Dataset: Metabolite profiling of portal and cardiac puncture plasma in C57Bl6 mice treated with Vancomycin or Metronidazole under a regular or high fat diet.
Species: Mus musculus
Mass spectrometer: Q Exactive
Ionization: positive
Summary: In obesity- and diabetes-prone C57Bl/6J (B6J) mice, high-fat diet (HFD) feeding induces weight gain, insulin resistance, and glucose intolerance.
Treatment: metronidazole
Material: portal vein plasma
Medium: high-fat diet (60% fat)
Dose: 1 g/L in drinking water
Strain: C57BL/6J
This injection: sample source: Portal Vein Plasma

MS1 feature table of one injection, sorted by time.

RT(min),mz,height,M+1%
6.60,766.568,2.0e6,51
6.60,173.070,7.7e5,13
6.60,766.603,2.9e5,46
6.60,411.305,1.6e5,-
6.60,415.300,4.8e5,18
6.62,86.948,6.7e5,-
6.62,87.060,2.9e5,13
6.62,427.386,2.0e5,-
6.62,86.949,1.1e6,-
6.62,89.617,2.4e5,-
6.62,448.339,1.9e5,34
6.62,89.615,1.8e5,-
6.63,794.598,2.4e6,48
6.64,796.576,2.2e6,52
6.64,792.582,1.3e6,51
6.64,796.612,9.5e5,49
6.64,87.173,4.0e5,-
6.64,227.077,1.9e5,-
6.64,157.075,1.6e5,-
6.65,87.062,2.7e6,-
6.65,159.091,5.4e5,9
6.65,146.059,1.9e5,-
6.65,87.171,3.9e5,-
6.65,792.545,3.6e5,61
6.66,781.550,2.3e6,-
6.66,87.060,2.2e6,-
6.66,428.371,1.0e6,27
6.66,87.396,7.0e5,-
6.66,195.639,4.2e5,-
6.66,87.397,1.9e6,-
6.66,87.508,5.1e5,-
6.66,778.531,3.5e5,54
6.66,195.889,1.7e5,-
6.67,768.547,5.3e5,45
6.67,234.068,5.5e5,-
6.67,196.142,1.8e5,-
6.68,188.102,2.0e5,-
6.68,798.589,4.5e5,46
6.68,87.174,1.4e6,-
6.68,742.570,5.4e5,44
6.68,771.599,1.9e5,-
6.69,87.172,7.5e5,-
6.69,380.253,2.6e5,-
6.69,196.646,5.5e5,-
6.69,117.065,4.6e5,-
6.70,87.508,2.6e6,-
6.70,84.393,6.7e5,-
6.70,754.531,3.3e5,59
6.70,209.091,2.7e5,-
6.70,87.733,2.1e5,-
6.70,196.897,1.9e5,-
6.70,84.507,9.1e5,-
6.71,399.355,1.7e5,-
6.71,770.561,6.6e5,74
6.72,424.339,6.7e5,-
6.72,84.730,2.2e5,-
6.73,84.505,8.0e5,-
6.73,84.059,2.7e5,-
6.73,84.058,1.7e5,-
6.73,84.507,2.1e6,-
6.73,425.343,2.6e5,-
6.74,189.639,8.1e5,-
6.74,759.657,3.9e5,-
6.74,159.976,1.9e5,-
6.74,178.133,6.2e5,-
6.74,84.617,4.8e5,-
6.74,189.889,3.0e5,-
6.75,159.974,1.7e5,-
6.75,184.072,1.5e6,-
6.75,84.619,9.9e5,-
6.76,270.216,2.7e5,-
6.76,425.284,2.4e5,-
6.76,760.482,1.7e5,-
6.76,84.507,1.8e6,-
6.76,744.548,1.7e6,51
6.76,81.616,3.3e5,-
6.76,769.551,2.2e5,122
6.77,744.584,1.9e6,48
6.77,746.563,1.1e6,43
6.77,754.530,3.1e5,-
6.77,774.629,2.3e5,77
6.77,748.576,5.7e5,37
6.77,81.393,2.1e5,-
6.77,775.560,1.8e5,-
6.78,781.046,2.8e5,-
6.78,768.544,2.1e5,-
6.78,84.731,1.7e5,-
6.78,784.070,1.6e5,-
6.78,730.532,2.4e6,45
6.78,398.324,6.5e5,32
6.78,718.569,6.4e5,43
6.79,81.617,9.4e5,-
6.79,81.615,5.7e5,-
6.79,81.728,3.7e5,-
6.79,774.556,3.5e5,-
6.79,348.101,2.5e5,-
6.79,81.727,2.2e5,-
6.79,755.534,2.0e5,-
6.79,564.355,7.3e5,31
6.79,720.548,4.3e5,52
